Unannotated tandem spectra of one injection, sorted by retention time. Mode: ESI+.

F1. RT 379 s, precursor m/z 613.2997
| m/z | rel. int. |
|---|---|
| 233.074 | 6 |
| 243.163 | 4 |
| 251.077 | 3 |
| 277.102 | 8 |
| 278.091 | 3 |
| 295.858 | 3 |
| 321.121 | 6 |
| 331.212 | 5 |
| 357.230 | 4 |
| 401.253 | 5 |
| 404.847 | 4 |
| 445.288 | 3 |
| 469.470 | 4 |
| 489.314 | 5 |
| 490.901 | 4 |
| 533.334 | 12 |
| 534.340 | 5 |
| 613.293 | 100 |

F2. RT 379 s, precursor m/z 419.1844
| m/z | rel. int. |
|---|---|
| 204.060 | 17 |
| 222.978 | 16 |
| 227.201 | 15 |
| 253.153 | 17 |
| 263.083 | 22 |
| 273.979 | 14 |
| 276.847 | 14 |
| 295.826 | 16 |
| 308.902 | 19 |
| 330.387 | 17 |
| 332.388 | 17 |
| 385.189 | 15 |
| 390.868 | 14 |
| 399.865 | 15 |
| 401.167 | 32 |
| 402.168 | 31 |
| 412.997 | 17 |
| 419.179 | 100 |

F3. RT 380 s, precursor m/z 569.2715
| m/z | rel. int. |
|---|---|
| 89.064 | 5 |
| 107.084 | 4 |
| 232.940 | 4 |
| 233.070 | 8 |
| 301.916 | 5 |
| 331.220 | 6 |
| 358.851 | 4 |
| 375.247 | 5 |
| 401.256 | 8 |
| 464.811 | 4 |
| 476.972 | 4 |
| 489.314 | 26 |
| 544.749 | 4 |
| 547.534 | 5 |
| 551.668 | 5 |
| 567.220 | 6 |
| 567.324 | 7 |
| 569.267 | 100 |

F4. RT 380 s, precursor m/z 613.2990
| m/z | rel. int. |
|---|---|
| 87.047 | 4 |
| 189.048 | 4 |
| 207.061 | 4 |
| 225.221 | 4 |
| 233.069 | 13 |
| 251.079 | 8 |
| 269.179 | 4 |
| 277.096 | 8 |
| 312.901 | 4 |
| 375.245 | 7 |
| 401.255 | 9 |
| 419.271 | 5 |
| 445.276 | 6 |
| 489.313 | 9 |
| 533.339 | 10 |
| 534.335 | 7 |
| 536.773 | 4 |
| 613.298 | 100 |

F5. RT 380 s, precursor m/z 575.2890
| m/z | rel. int. |
|---|---|
| 107.068 | 5 |
| 166.089 | 5 |
| 283.176 | 5 |
| 301.286 | 5 |
| 302.911 | 5 |
| 382.368 | 6 |
| 443.833 | 5 |
| 455.326 | 5 |
| 456.331 | 5 |
| 477.430 | 6 |
| 495.390 | 9 |
| 496.396 | 5 |
| 497.808 | 7 |
| 503.451 | 6 |
| 530.969 | 6 |
| 531.231 | 5 |
| 544.948 | 6 |
| 575.289 | 100 |

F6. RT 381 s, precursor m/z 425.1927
| m/z | rel. int. |
|---|---|
| 85.025 | 4 |
| 174.937 | 10 |
| 175.934 | 4 |
| 228.968 | 8 |
| 281.189 | 5 |
| 283.195 | 6 |
| 293.185 | 4 |
| 301.204 | 11 |
| 311.194 | 6 |
| 339.123 | 5 |
| 357.145 | 6 |
| 389.164 | 5 |
| 390.194 | 4 |
| 391.171 | 5 |
| 407.178 | 81 |
| 408.182 | 14 |
| 421.775 | 6 |
| 425.188 | 100 |

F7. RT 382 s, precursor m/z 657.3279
| m/z | rel. int. |
|---|---|
| 185.135 | 6 |
| 233.073 | 28 |
| 234.076 | 6 |
| 277.101 | 10 |
| 303.109 | 7 |
| 383.816 | 8 |
| 450.315 | 6 |
| 489.301 | 8 |
| 504.831 | 9 |
| 533.335 | 8 |
| 559.119 | 6 |
| 561.397 | 100 |
| 562.397 | 35 |
| 569.311 | 7 |
| 577.373 | 31 |
| 580.492 | 6 |
| 654.990 | 8 |
| 655.034 | 9 |

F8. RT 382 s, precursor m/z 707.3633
| m/z | rel. int. |
|---|---|
| 173.156 | 1 |
| 220.221 | 1 |
| 407.260 | 1 |
| 448.733 | 1 |
| 535.806 | 2 |
| 548.454 | 2 |
| 574.828 | 1 |
| 587.412 | 11 |
| 588.412 | 6 |
| 591.190 | 2 |
| 606.432 | 2 |
| 616.404 | 1 |
| 627.413 | 2 |
| 627.469 | 2 |
| 651.693 | 1 |
| 695.636 | 2 |
| 705.427 | 2 |
| 707.363 | 100 |

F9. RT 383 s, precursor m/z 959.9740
| m/z | rel. int. |
|---|---|
| 486.280 | 14 |
| 569.070 | 29 |
| 581.027 | 17 |
| 643.144 | 18 |
| 666.507 | 19 |
| 741.700 | 27 |
| 744.357 | 14 |
| 747.321 | 27 |
| 776.332 | 14 |
| 784.499 | 18 |
| 803.689 | 18 |
| 812.713 | 16 |
| 818.425 | 22 |
| 830.334 | 23 |
| 875.579 | 14 |
| 905.344 | 13 |
| 906.976 | 15 |
| 959.975 | 100 |

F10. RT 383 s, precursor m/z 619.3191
| m/z | rel. int. |
|---|---|
| 281.249 | 61 |
| 283.120 | 47 |
| 296.824 | 49 |
| 301.170 | 52 |
| 312.891 | 53 |
| 338.839 | 67 |
| 356.800 | 50 |
| 374.138 | 55 |
| 383.105 | 56 |
| 389.850 | 51 |
| 437.844 | 49 |
| 499.360 | 100 |
| 515.357 | 67 |
| 539.405 | 89 |
| 540.340 | 46 |
| 541.815 | 44 |
| 576.530 | 44 |
| 616.325 | 54 |

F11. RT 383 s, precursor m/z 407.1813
| m/z | rel. int. |
|---|---|
| 174.939 | 35 |
| 205.047 | 12 |
| 210.099 | 17 |
| 210.956 | 12 |
| 281.059 | 17 |
| 299.191 | 13 |
| 302.874 | 13 |
| 311.181 | 13 |
| 329.187 | 15 |
| 333.816 | 16 |
| 343.173 | 16 |
| 375.151 | 16 |
| 386.237 | 14 |
| 387.903 | 18 |
| 389.137 | 17 |
| 391.349 | 13 |
| 393.756 | 14 |
| 407.181 | 100 |

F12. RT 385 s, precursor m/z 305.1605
| m/z | rel. int. |
|---|---|
| 207.052 | 9 |
| 211.212 | 9 |
| 227.065 | 4 |
| 240.855 | 8 |
| 251.083 | 2 |
| 257.099 | 10 |
| 259.127 | 6 |
| 263.159 | 6 |
| 266.945 | 11 |
| 268.947 | 7 |
| 285.240 | 20 |
| 286.243 | 8 |
| 293.046 | 2 |
| 303.021 | 8 |
| 305.156 | 100 |

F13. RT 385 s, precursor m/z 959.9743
| m/z | rel. int. |
|---|---|
| 133.084 | 11 |
| 245.115 | 19 |
| 322.878 | 21 |
| 393.157 | 18 |
| 449.188 | 11 |
| 539.391 | 11 |
| 657.345 | 17 |
| 663.410 | 11 |
| 682.054 | 15 |
| 712.965 | 20 |
| 745.369 | 11 |
| 761.025 | 11 |
| 777.005 | 18 |
| 804.972 | 12 |
| 847.620 | 15 |
| 913.228 | 15 |
| 957.653 | 10 |
| 959.972 | 100 |

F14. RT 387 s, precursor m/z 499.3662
| m/z | rel. int. |
|---|---|
| 95.015 | 4 |
| 206.109 | 5 |
| 236.149 | 4 |
| 239.957 | 6 |
| 251.077 | 4 |
| 254.878 | 4 |
| 285.240 | 3 |
| 301.179 | 4 |
| 342.933 | 4 |
| 353.213 | 5 |
| 413.377 | 6 |
| 415.324 | 5 |
| 479.351 | 4 |
| 486.887 | 5 |
| 492.184 | 4 |
| 497.249 | 11 |
| 497.751 | 4 |
| 499.361 | 100 |

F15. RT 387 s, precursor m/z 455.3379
| m/z | rel. int. |
|---|---|
| 178.117 | 8 |
| 185.932 | 8 |
| 214.135 | 8 |
| 217.150 | 9 |
| 282.907 | 7 |
| 287.167 | 8 |
| 287.322 | 7 |
| 294.860 | 15 |
| 309.932 | 9 |
| 332.853 | 10 |
| 351.362 | 8 |
| 359.869 | 8 |
| 387.871 | 8 |
| 399.188 | 8 |
| 415.039 | 8 |
| 419.997 | 10 |
| 453.224 | 8 |
| 455.335 | 100 |

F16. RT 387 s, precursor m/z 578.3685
| m/z | rel. int. |
|---|---|
| 133.101 | 7 |
| 160.112 | 9 |
| 276.127 | 10 |
| 301.090 | 6 |
| 320.692 | 9 |
| 377.191 | 7 |
| 437.152 | 7 |
| 459.780 | 7 |
| 460.267 | 8 |
| 496.785 | 6 |
| 511.719 | 6 |
| 520.317 | 6 |
| 532.876 | 8 |
| 555.301 | 9 |
| 575.361 | 13 |
| 575.409 | 21 |
| 575.855 | 9 |
| 578.363 | 100 |

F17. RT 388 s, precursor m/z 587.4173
| m/z | rel. int. |
|---|---|
| 176.113 | 49 |
| 252.081 | 43 |
| 277.098 | 45 |
| 301.275 | 53 |
| 338.346 | 64 |
| 345.314 | 47 |
| 380.855 | 42 |
| 415.369 | 43 |
| 417.265 | 64 |
| 515.291 | 54 |
| 538.757 | 65 |
| 542.819 | 44 |
| 553.328 | 49 |
| 564.847 | 100 |
| 566.788 | 46 |
| 570.790 | 42 |
| 585.371 | 52 |
| 585.824 | 41 |

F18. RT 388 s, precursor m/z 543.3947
| m/z | rel. int. |
|---|---|
| 133.088 | 19 |
| 143.107 | 12 |
| 175.096 | 10 |
| 188.102 | 14 |
| 210.115 | 11 |
| 213.227 | 10 |
| 221.139 | 17 |
| 310.909 | 12 |
| 314.866 | 11 |
| 320.896 | 11 |
| 369.369 | 11 |
| 410.247 | 14 |
| 485.774 | 11 |
| 490.272 | 10 |
| 520.313 | 22 |
| 541.315 | 15 |
| 541.785 | 11 |
| 543.387 | 100 |

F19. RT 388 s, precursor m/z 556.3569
| m/z | rel. int. |
|---|---|
| 107.071 | 5 |
| 218.094 | 5 |
| 233.069 | 5 |
| 233.220 | 5 |
| 277.109 | 6 |
| 377.221 | 6 |
| 382.857 | 6 |
| 422.223 | 5 |
| 428.352 | 5 |
| 435.239 | 6 |
| 457.807 | 6 |
| 470.314 | 6 |
| 484.453 | 6 |
| 545.095 | 5 |
| 553.338 | 11 |
| 553.857 | 5 |
| 553.992 | 6 |
| 556.353 | 100 |

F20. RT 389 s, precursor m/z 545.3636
| m/z | rel. int. |
|---|---|
| 207.055 | 21 |
| 251.082 | 27 |
| 263.178 | 23 |
| 321.123 | 22 |
| 448.261 | 19 |
| 454.758 | 22 |
| 465.802 | 19 |
| 499.794 | 18 |
| 501.788 | 20 |
| 508.512 | 21 |
| 512.827 | 20 |
| 519.257 | 21 |
| 520.313 | 100 |
| 520.814 | 49 |
| 521.302 | 20 |
| 527.774 | 19 |
| 543.381 | 30 |
| 545.367 | 40 |

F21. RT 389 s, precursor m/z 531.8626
| m/z | rel. int. |
|---|---|
| 117.089 | 33 |
| 133.088 | 100 |
| 201.009 | 43 |
| 254.918 | 30 |
| 277.089 | 60 |
| 342.698 | 34 |
| 368.877 | 39 |
| 401.198 | 31 |
| 431.279 | 31 |
| 433.008 | 42 |
| 440.052 | 31 |
| 481.013 | 46 |
| 486.397 | 31 |
| 507.830 | 30 |
| 511.267 | 36 |
| 514.168 | 37 |
| 517.372 | 33 |
| 529.343 | 84 |

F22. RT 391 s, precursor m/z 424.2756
| m/z | rel. int. |
|---|---|
| 89.062 | 3 |
| 113.131 | 3 |
| 252.086 | 3 |
| 269.911 | 4 |
| 278.087 | 3 |
| 298.079 | 3 |
| 305.999 | 3 |
| 313.914 | 4 |
| 340.204 | 3 |
| 368.878 | 5 |
| 378.716 | 4 |
| 400.270 | 3 |
| 420.711 | 4 |
| 421.765 | 13 |
| 422.011 | 3 |
| 422.267 | 7 |
| 422.763 | 3 |
| 424.272 | 100 |

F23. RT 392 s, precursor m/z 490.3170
| m/z | rel. int. |
|---|---|
| 169.192 | 31 |
| 205.035 | 35 |
| 233.071 | 34 |
| 265.146 | 29 |
| 283.156 | 71 |
| 283.201 | 29 |
| 301.174 | 77 |
| 304.914 | 37 |
| 366.331 | 33 |
| 376.319 | 38 |
| 398.222 | 33 |
| 411.215 | 31 |
| 424.833 | 31 |
| 468.732 | 34 |
| 487.318 | 39 |
| 487.375 | 33 |
| 488.360 | 100 |
| 490.316 | 52 |

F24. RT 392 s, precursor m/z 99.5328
| m/z | rel. int. |
|---|---|
| 79.020 | 100 |
| 97.030 | 48 |

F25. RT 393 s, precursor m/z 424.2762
| m/z | rel. int. |
|---|---|
| 85.101 | 10 |
| 89.066 | 10 |
| 145.103 | 10 |
| 239.148 | 8 |
| 248.939 | 8 |
| 249.119 | 10 |
| 254.875 | 9 |
| 374.810 | 9 |
| 399.189 | 9 |
| 399.929 | 8 |
| 412.146 | 8 |
| 413.990 | 9 |
| 415.177 | 17 |
| 415.359 | 10 |
| 421.759 | 16 |
| 422.268 | 8 |
| 422.297 | 10 |
| 424.275 | 100 |

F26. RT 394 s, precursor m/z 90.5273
| m/z | rel. int. |
|---|---|
| 79.519 | 38 |
| 88.023 | 100 |
| 90.527 | 55 |

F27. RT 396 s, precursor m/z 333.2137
| m/z | rel. int. |
|---|---|
| 97.090 | 4 |
| 121.106 | 5 |
| 207.058 | 4 |
| 211.066 | 4 |
| 227.101 | 6 |
| 241.149 | 3 |
| 241.175 | 4 |
| 245.164 | 5 |
| 251.230 | 4 |
| 261.187 | 4 |
| 270.936 | 4 |
| 277.100 | 7 |
| 304.044 | 5 |
| 311.196 | 9 |
| 311.717 | 4 |
| 314.175 | 5 |
| 321.116 | 7 |
| 333.211 | 100 |

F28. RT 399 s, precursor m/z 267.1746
| m/z | rel. int. |
|---|---|
| 161.064 | 4 |
| 163.026 | 3 |
| 183.076 | 13 |
| 195.908 | 3 |
| 199.046 | 3 |
| 200.937 | 4 |
| 207.054 | 9 |
| 212.920 | 4 |
| 221.158 | 3 |
| 226.155 | 4 |
| 230.924 | 3 |
| 233.071 | 19 |
| 245.173 | 3 |
| 248.151 | 3 |
| 248.209 | 3 |
| 251.078 | 4 |
| 260.096 | 3 |
| 267.172 | 100 |

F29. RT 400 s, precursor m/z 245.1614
| m/z | rel. int. |
|---|---|
| 100.990 | 9 |
| 130.998 | 11 |
| 133.090 | 32 |
| 138.050 | 14 |
| 160.054 | 16 |
| 161.064 | 45 |
| 202.127 | 20 |
| 207.059 | 10 |
| 211.128 | 14 |
| 223.146 | 57 |
| 225.063 | 15 |
| 225.138 | 16 |
| 233.074 | 23 |
| 237.065 | 11 |
| 237.215 | 12 |
| 245.160 | 100 |

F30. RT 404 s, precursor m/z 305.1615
| m/z | rel. int. |
|---|---|
| 252.909 | 4 |
| 285.275 | 6 |
| 303.176 | 7 |
| 303.233 | 4 |
| 305.162 | 100 |

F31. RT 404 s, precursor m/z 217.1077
| m/z | rel. int. |
|---|---|
| 109.101 | 10 |
| 119.003 | 8 |
| 209.074 | 10 |
| 217.104 | 100 |

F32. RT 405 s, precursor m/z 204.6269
| m/z | rel. int. |
|---|---|
| 94.018 | 24 |
| 99.119 | 13 |
| 100.990 | 20 |
| 125.095 | 14 |
| 125.138 | 19 |
| 131.004 | 39 |
| 132.008 | 14 |
| 148.995 | 29 |
| 149.013 | 73 |
| 167.025 | 100 |
| 169.160 | 40 |
| 174.081 | 15 |
| 177.093 | 23 |
| 184.113 | 15 |
| 193.117 | 80 |
| 195.111 | 20 |
| 202.121 | 69 |
| 202.228 | 16 |

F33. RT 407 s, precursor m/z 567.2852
| m/z | rel. int. |
|---|---|
| 93.121 | 7 |
| 243.118 | 7 |
| 281.244 | 14 |
| 282.252 | 11 |
| 283.202 | 7 |
| 321.842 | 6 |
| 321.930 | 8 |
| 327.326 | 7 |
| 352.257 | 6 |
| 426.235 | 6 |
| 436.853 | 7 |
| 487.015 | 7 |
| 528.790 | 7 |
| 530.766 | 10 |
| 549.812 | 7 |
| 551.324 | 7 |
| 564.671 | 7 |
| 567.283 | 100 |

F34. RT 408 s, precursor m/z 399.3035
| m/z | rel. int. |
|---|---|
| 177.133 | 7 |
| 195.100 | 6 |
| 203.923 | 8 |
| 213.922 | 6 |
| 214.250 | 5 |
| 225.060 | 6 |
| 306.172 | 5 |
| 309.281 | 10 |
| 309.300 | 8 |
| 311.293 | 44 |
| 312.294 | 9 |
| 338.889 | 7 |
| 339.268 | 100 |
| 339.903 | 5 |
| 382.875 | 5 |
| 384.859 | 7 |
| 389.225 | 5 |
| 397.294 | 5 |

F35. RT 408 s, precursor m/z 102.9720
| m/z | rel. int. |
|---|---|
| 84.960 | 100 |
| 88.027 | 30 |
| 91.031 | 28 |

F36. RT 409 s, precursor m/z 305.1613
| m/z | rel. int. |
|---|---|
| 174.071 | 16 |
| 185.009 | 8 |
| 212.239 | 8 |
| 244.175 | 12 |
| 263.232 | 2 |
| 275.099 | 13 |
| 284.077 | 11 |
| 305.160 | 100 |

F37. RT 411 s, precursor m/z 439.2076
| m/z | rel. int. |
|---|---|
| 251.210 | 8 |
| 252.166 | 8 |
| 266.888 | 10 |
| 271.214 | 10 |
| 284.901 | 11 |
| 285.166 | 9 |
| 287.188 | 14 |
| 289.209 | 10 |
| 315.221 | 13 |
| 331.891 | 14 |
| 337.204 | 12 |
| 341.242 | 21 |
| 359.249 | 13 |
| 360.250 | 11 |
| 377.257 | 19 |
| 397.207 | 8 |
| 421.192 | 28 |
| 439.204 | 100 |

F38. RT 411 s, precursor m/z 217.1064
| m/z | rel. int. |
|---|---|
| 116.007 | 11 |
| 149.011 | 12 |
| 167.017 | 8 |
| 171.033 | 9 |
| 174.103 | 6 |
| 175.030 | 11 |
| 181.085 | 13 |
| 217.103 | 100 |

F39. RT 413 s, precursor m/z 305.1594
| m/z | rel. int. |
|---|---|
| 154.949 | 3 |
| 156.055 | 2 |
| 267.278 | 2 |
| 268.168 | 5 |
| 285.175 | 14 |
| 285.271 | 5 |
| 287.170 | 4 |
| 288.901 | 4 |
| 303.188 | 24 |
| 303.230 | 4 |
| 305.157 | 100 |

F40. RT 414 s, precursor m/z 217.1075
| m/z | rel. int. |
|---|---|
| 121.098 | 8 |
| 152.136 | 2 |
| 167.021 | 7 |
| 176.152 | 4 |
| 181.951 | 1 |
| 183.104 | 7 |
| 191.120 | 7 |
| 215.126 | 3 |
| 217.104 | 100 |

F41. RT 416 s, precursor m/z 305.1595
| m/z | rel. int. |
|---|---|
| 192.063 | 6 |
| 194.947 | 6 |
| 239.934 | 10 |
| 240.022 | 4 |
| 240.097 | 1 |
| 267.157 | 3 |
| 267.167 | 4 |
| 283.837 | 2 |
| 288.002 | 4 |
| 288.903 | 6 |
| 303.181 | 6 |
| 305.158 | 100 |

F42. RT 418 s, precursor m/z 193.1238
| m/z | rel. int. |
|---|---|
| 97.990 | 52 |
| 127.924 | 5 |
| 137.133 | 32 |
| 141.170 | 44 |
| 156.962 | 35 |
| 158.969 | 9 |
| 174.971 | 100 |
| 175.973 | 29 |

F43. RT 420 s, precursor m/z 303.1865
| m/z | rel. int. |
|---|---|
| 211.958 | 10 |
| 261.151 | 12 |
| 261.184 | 3 |
| 264.225 | 11 |
| 269.918 | 9 |
| 275.910 | 13 |
| 285.173 | 20 |
| 285.287 | 13 |
| 286.166 | 13 |
| 301.291 | 6 |
| 303.185 | 100 |

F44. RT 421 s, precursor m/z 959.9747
| m/z | rel. int. |
|---|---|
| 277.097 | 26 |
| 325.123 | 16 |
| 445.928 | 23 |
| 498.229 | 22 |
| 515.255 | 17 |
| 573.344 | 26 |
| 634.221 | 17 |
| 649.348 | 19 |
| 659.381 | 19 |
| 725.663 | 23 |
| 757.049 | 22 |
| 796.676 | 25 |
| 834.639 | 21 |
| 839.610 | 19 |
| 941.090 | 20 |
| 949.461 | 27 |
| 957.561 | 21 |
| 959.982 | 100 |

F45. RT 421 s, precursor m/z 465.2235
| m/z | rel. int. |
|---|---|
| 187.151 | 11 |
| 269.186 | 13 |
| 271.192 | 59 |
| 287.187 | 19 |
| 289.211 | 12 |
| 299.075 | 11 |
| 305.202 | 25 |
| 315.217 | 22 |
| 341.170 | 10 |
| 348.864 | 11 |
| 359.250 | 23 |
| 360.254 | 19 |
| 369.295 | 19 |
| 383.311 | 17 |
| 385.269 | 20 |
| 403.271 | 25 |
| 404.275 | 10 |
| 465.221 | 100 |

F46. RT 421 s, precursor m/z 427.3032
| m/z | rel. int. |
|---|---|
| 110.102 | 17 |
| 139.150 | 12 |
| 147.074 | 13 |
| 151.095 | 51 |
| 216.879 | 11 |
| 283.259 | 11 |
| 285.276 | 13 |
| 299.898 | 16 |
| 319.355 | 13 |
| 343.168 | 12 |
| 347.317 | 100 |
| 348.311 | 17 |
| 351.203 | 16 |
| 362.830 | 22 |
| 386.173 | 13 |
| 387.267 | 12 |
| 408.859 | 16 |
| 425.281 | 20 |

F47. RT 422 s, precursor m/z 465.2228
| m/z | rel. int. |
|---|---|
| 243.190 | 13 |
| 253.190 | 14 |
| 271.192 | 34 |
| 287.190 | 18 |
| 289.206 | 12 |
| 315.225 | 39 |
| 341.235 | 10 |
| 359.244 | 29 |
| 383.310 | 11 |
| 386.266 | 10 |
| 392.816 | 12 |
| 403.273 | 59 |
| 404.282 | 23 |
| 423.305 | 10 |
| 428.856 | 13 |
| 429.828 | 12 |
| 449.254 | 12 |
| 465.221 | 100 |

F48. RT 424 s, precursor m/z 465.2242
| m/z | rel. int. |
|---|---|
| 111.076 | 20 |
| 207.056 | 18 |
| 269.176 | 27 |
| 315.217 | 20 |
| 319.891 | 18 |
| 368.874 | 35 |
| 385.256 | 23 |
| 389.853 | 21 |
| 392.820 | 27 |
| 401.275 | 22 |
| 401.714 | 17 |
| 403.273 | 21 |
| 441.842 | 20 |
| 444.748 | 24 |
| 446.852 | 33 |
| 447.865 | 19 |
| 463.277 | 21 |
| 465.219 | 100 |

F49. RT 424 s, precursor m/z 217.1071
| m/z | rel. int. |
|---|---|
| 74.937 | 3 |
| 93.076 | 11 |
| 131.005 | 15 |
| 147.106 | 8 |
| 200.933 | 8 |
| 202.962 | 10 |
| 210.195 | 3 |
| 217.104 | 100 |

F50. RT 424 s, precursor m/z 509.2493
| m/z | rel. int. |
|---|---|
| 83.052 | 7 |
| 251.174 | 7 |
| 289.207 | 16 |
| 308.906 | 9 |
| 315.222 | 7 |
| 320.887 | 7 |
| 359.243 | 10 |
| 395.814 | 7 |
| 403.259 | 13 |
| 404.273 | 8 |
| 404.484 | 8 |
| 429.291 | 9 |
| 447.294 | 16 |
| 451.502 | 7 |
| 506.385 | 25 |
| 506.815 | 12 |
| 507.379 | 8 |
| 509.245 | 100 |

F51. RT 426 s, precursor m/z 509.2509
| m/z | rel. int. |
|---|---|
| 207.061 | 5 |
| 211.146 | 6 |
| 258.168 | 8 |
| 271.198 | 7 |
| 289.207 | 9 |
| 298.161 | 5 |
| 303.324 | 5 |
| 311.194 | 5 |
| 333.226 | 6 |
| 359.250 | 9 |
| 403.279 | 10 |
| 447.304 | 16 |
| 498.288 | 5 |
| 506.387 | 16 |
| 507.381 | 15 |
| 507.491 | 8 |
| 507.539 | 6 |
| 509.245 | 100 |

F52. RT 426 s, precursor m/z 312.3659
| m/z | rel. int. |
|---|---|
| 167.145 | 3 |
| 181.155 | 3 |
| 185.852 | 3 |
| 238.224 | 1 |
| 248.936 | 3 |
| 254.877 | 5 |
| 256.783 | 1 |
| 262.914 | 3 |
| 281.180 | 3 |
| 292.927 | 2 |
| 294.015 | 1 |
| 295.151 | 2 |
| 301.091 | 2 |
| 310.322 | 3 |
| 310.373 | 1 |
| 310.715 | 2 |
| 312.361 | 100 |

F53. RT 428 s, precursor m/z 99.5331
| m/z | rel. int. |
|---|---|
| 79.020 | 100 |
| 82.013 | 27 |
| 86.863 | 6 |
| 88.024 | 94 |
| 97.029 | 33 |

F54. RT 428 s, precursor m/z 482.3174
| m/z | rel. int. |
|---|---|
| 89.059 | 6 |
| 193.056 | 7 |
| 194.909 | 7 |
| 199.089 | 5 |
| 210.123 | 8 |
| 215.091 | 6 |
| 254.145 | 10 |
| 258.079 | 6 |
| 304.064 | 7 |
| 310.913 | 6 |
| 320.894 | 5 |
| 341.048 | 8 |
| 368.995 | 10 |
| 421.249 | 5 |
| 437.977 | 9 |
| 479.803 | 25 |
| 480.358 | 5 |
| 482.314 | 100 |

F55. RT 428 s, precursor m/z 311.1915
| m/z | rel. int. |
|---|---|
| 76.000 | 7 |
| 98.104 | 29 |
| 185.045 | 18 |
| 196.172 | 32 |
| 199.026 | 33 |
| 225.851 | 11 |
| 253.876 | 18 |
| 275.178 | 32 |
| 291.129 | 21 |
| 292.917 | 24 |
| 293.126 | 16 |
| 293.174 | 100 |
| 301.898 | 14 |
| 306.918 | 34 |
| 309.168 | 15 |

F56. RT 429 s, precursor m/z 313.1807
| m/z | rel. int. |
|---|---|
| 129.094 | 3 |
| 137.059 | 3 |
| 180.981 | 3 |
| 205.180 | 2 |
| 227.092 | 3 |
| 235.026 | 4 |
| 255.229 | 5 |
| 271.052 | 4 |
| 273.141 | 3 |
| 276.924 | 4 |
| 282.188 | 3 |
| 289.899 | 3 |
| 293.177 | 4 |
| 295.190 | 3 |
| 307.147 | 3 |
| 311.195 | 24 |
| 311.237 | 4 |
| 313.177 | 100 |

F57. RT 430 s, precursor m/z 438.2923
| m/z | rel. int. |
|---|---|
| 85.094 | 8 |
| 153.055 | 8 |
| 222.143 | 6 |
| 271.194 | 6 |
| 278.095 | 8 |
| 284.176 | 5 |
| 313.141 | 5 |
| 315.148 | 6 |
| 330.187 | 8 |
| 351.397 | 11 |
| 379.059 | 5 |
| 399.240 | 5 |
| 402.189 | 7 |
| 417.144 | 5 |
| 428.789 | 6 |
| 435.791 | 19 |
| 436.358 | 5 |
| 438.290 | 100 |

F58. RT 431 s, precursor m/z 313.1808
| m/z | rel. int. |
|---|---|
| 149.055 | 6 |
| 181.164 | 7 |
| 199.035 | 12 |
| 211.957 | 11 |
| 231.085 | 7 |
| 245.107 | 4 |
| 259.137 | 10 |
| 271.043 | 7 |
| 272.901 | 5 |
| 291.201 | 4 |
| 292.049 | 6 |
| 293.183 | 19 |
| 294.177 | 7 |
| 295.179 | 5 |
| 302.891 | 9 |
| 311.136 | 6 |
| 311.187 | 100 |

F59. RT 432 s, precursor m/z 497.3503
| m/z | rel. int. |
|---|---|
| 177.108 | 3 |
| 196.917 | 1 |
| 214.919 | 1 |
| 234.901 | 1 |
| 257.134 | 1 |
| 271.928 | 1 |
| 283.176 | 7 |
| 284.177 | 1 |
| 319.916 | 1 |
| 330.381 | 1 |
| 331.402 | 1 |
| 391.855 | 1 |
| 451.491 | 1 |
| 452.334 | 2 |
| 479.387 | 2 |
| 490.832 | 1 |
| 494.342 | 1 |
| 497.346 | 100 |

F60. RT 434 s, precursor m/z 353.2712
| m/z | rel. int. |
|---|---|
| 120.050 | 94 |
| 121.104 | 38 |
| 147.040 | 79 |
| 183.875 | 15 |
| 211.163 | 58 |
| 240.913 | 44 |
| 272.889 | 93 |
| 297.900 | 83 |
| 313.288 | 50 |
| 317.197 | 42 |
| 326.919 | 51 |
| 331.271 | 71 |
| 332.372 | 100 |
| 338.979 | 90 |
| 351.102 | 68 |

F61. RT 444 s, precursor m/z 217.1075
| m/z | rel. int. |
|---|---|
| 149.070 | 11 |
| 167.021 | 8 |
| 199.093 | 14 |
| 200.088 | 9 |
| 200.924 | 21 |
| 212.053 | 13 |
| 212.833 | 7 |
| 217.106 | 100 |

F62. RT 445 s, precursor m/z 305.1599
| m/z | rel. int. |
|---|---|
| 133.043 | 6 |
| 248.981 | 4 |
| 263.090 | 3 |
| 286.189 | 6 |
| 303.173 | 13 |
| 305.160 | 100 |

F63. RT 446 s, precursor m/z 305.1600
| m/z | rel. int. |
|---|---|
| 216.885 | 6 |
| 255.103 | 4 |
| 282.889 | 8 |
| 303.227 | 10 |
| 303.285 | 1 |
| 305.158 | 100 |

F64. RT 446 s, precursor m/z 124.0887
| m/z | rel. int. |
|---|---|
| 124.012 | 7 |
| 124.039 | 39 |
| 124.087 | 100 |

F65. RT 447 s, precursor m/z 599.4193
| m/z | rel. int. |
|---|---|
| 117.092 | 2 |
| 132.078 | 2 |
| 167.042 | 2 |
| 175.134 | 5 |
| 293.288 | 2 |
| 300.878 | 3 |
| 310.282 | 4 |
| 311.300 | 4 |
| 330.873 | 3 |
| 350.402 | 2 |
| 374.182 | 2 |
| 425.867 | 2 |
| 481.263 | 2 |
| 535.758 | 2 |
| 562.769 | 2 |
| 597.365 | 2 |
| 597.394 | 3 |
| 599.413 | 100 |

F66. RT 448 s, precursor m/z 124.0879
| m/z | rel. int. |
|---|---|
| 97.075 | 5 |
| 124.088 | 100 |

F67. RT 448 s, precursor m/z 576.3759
| m/z | rel. int. |
|---|---|
| 177.108 | 24 |
| 240.133 | 27 |
| 251.176 | 23 |
| 277.098 | 21 |
| 295.263 | 34 |
| 311.297 | 40 |
| 311.915 | 20 |
| 312.295 | 41 |
| 317.234 | 29 |
| 327.236 | 26 |
| 358.218 | 20 |
| 397.122 | 25 |
| 481.328 | 29 |
| 507.838 | 18 |
| 537.965 | 22 |
| 573.395 | 30 |
| 574.410 | 34 |
| 576.368 | 100 |

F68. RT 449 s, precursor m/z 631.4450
| m/z | rel. int. |
|---|---|
| 133.087 | 3 |
| 221.136 | 4 |
| 240.916 | 2 |
| 279.114 | 3 |
| 287.085 | 2 |
| 311.288 | 3 |
| 320.196 | 3 |
| 325.202 | 2 |
| 360.292 | 3 |
| 381.351 | 3 |
| 411.478 | 3 |
| 451.207 | 3 |
| 471.392 | 2 |
| 498.330 | 2 |
| 588.974 | 2 |
| 611.462 | 3 |
| 629.426 | 2 |
| 631.440 | 100 |

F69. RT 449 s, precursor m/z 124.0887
| m/z | rel. int. |
|---|---|
| 123.089 | 9 |
| 124.038 | 10 |
| 124.088 | 100 |
| 124.116 | 5 |

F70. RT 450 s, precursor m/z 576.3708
| m/z | rel. int. |
|---|---|
| 184.174 | 16 |
| 293.906 | 18 |
| 302.923 | 15 |
| 303.867 | 17 |
| 321.157 | 16 |
| 323.155 | 14 |
| 342.878 | 15 |
| 386.193 | 14 |
| 393.316 | 16 |
| 410.882 | 20 |
| 499.348 | 19 |
| 515.325 | 14 |
| 551.967 | 13 |
| 573.329 | 24 |
| 573.402 | 37 |
| 573.865 | 16 |
| 574.445 | 18 |
| 576.368 | 100 |

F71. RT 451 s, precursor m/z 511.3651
| m/z | rel. int. |
|---|---|
| 178.095 | 16 |
| 310.288 | 11 |
| 342.924 | 10 |
| 347.134 | 9 |
| 413.731 | 11 |
| 416.856 | 15 |
| 418.852 | 11 |
| 437.281 | 18 |
| 446.833 | 9 |
| 455.031 | 16 |
| 462.813 | 11 |
| 498.485 | 14 |
| 507.494 | 36 |
| 507.661 | 12 |
| 508.022 | 11 |
| 509.005 | 10 |
| 509.368 | 11 |
| 511.359 | 100 |

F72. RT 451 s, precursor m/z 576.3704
| m/z | rel. int. |
|---|---|
| 133.088 | 22 |
| 175.129 | 21 |
| 229.947 | 28 |
| 232.956 | 20 |
| 233.108 | 23 |
| 270.922 | 17 |
| 294.126 | 19 |
| 310.912 | 36 |
| 311.300 | 21 |
| 385.783 | 26 |
| 418.943 | 16 |
| 486.705 | 23 |
| 511.006 | 17 |
| 514.756 | 36 |
| 531.356 | 16 |
| 573.440 | 14 |
| 574.387 | 15 |
| 576.368 | 100 |

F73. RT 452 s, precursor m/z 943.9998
| m/z | rel. int. |
|---|---|
| 101.101 | 8 |
| 367.184 | 9 |
| 517.708 | 6 |
| 598.356 | 6 |
| 658.707 | 6 |
| 702.809 | 6 |
| 763.994 | 8 |
| 781.722 | 6 |
| 786.460 | 9 |
| 793.139 | 11 |
| 856.697 | 15 |
| 857.583 | 5 |
| 870.147 | 5 |
| 883.151 | 6 |
| 895.641 | 12 |
| 939.685 | 9 |
| 941.656 | 7 |
| 943.997 | 100 |

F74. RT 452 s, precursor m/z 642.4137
| m/z | rel. int. |
|---|---|
| 117.091 | 19 |
| 155.144 | 18 |
| 203.152 | 22 |
| 245.088 | 17 |
| 249.085 | 16 |
| 303.677 | 31 |
| 313.886 | 32 |
| 321.926 | 20 |
| 341.230 | 17 |
| 449.754 | 16 |
| 470.150 | 17 |
| 527.746 | 17 |
| 528.303 | 17 |
| 610.775 | 15 |
| 639.398 | 15 |
| 640.409 | 17 |
| 640.602 | 15 |
| 642.411 | 100 |

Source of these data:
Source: Homo sapiens
MS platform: maXis
Preparation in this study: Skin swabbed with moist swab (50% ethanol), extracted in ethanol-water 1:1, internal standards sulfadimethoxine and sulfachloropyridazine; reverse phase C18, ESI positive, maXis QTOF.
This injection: clinical group: healthy; material: facial skin swab; method: C18 reverse phase, ESI positive, maXis; extract: ethanol-water 1:1
Study: Shiseido skin samples
MassIVE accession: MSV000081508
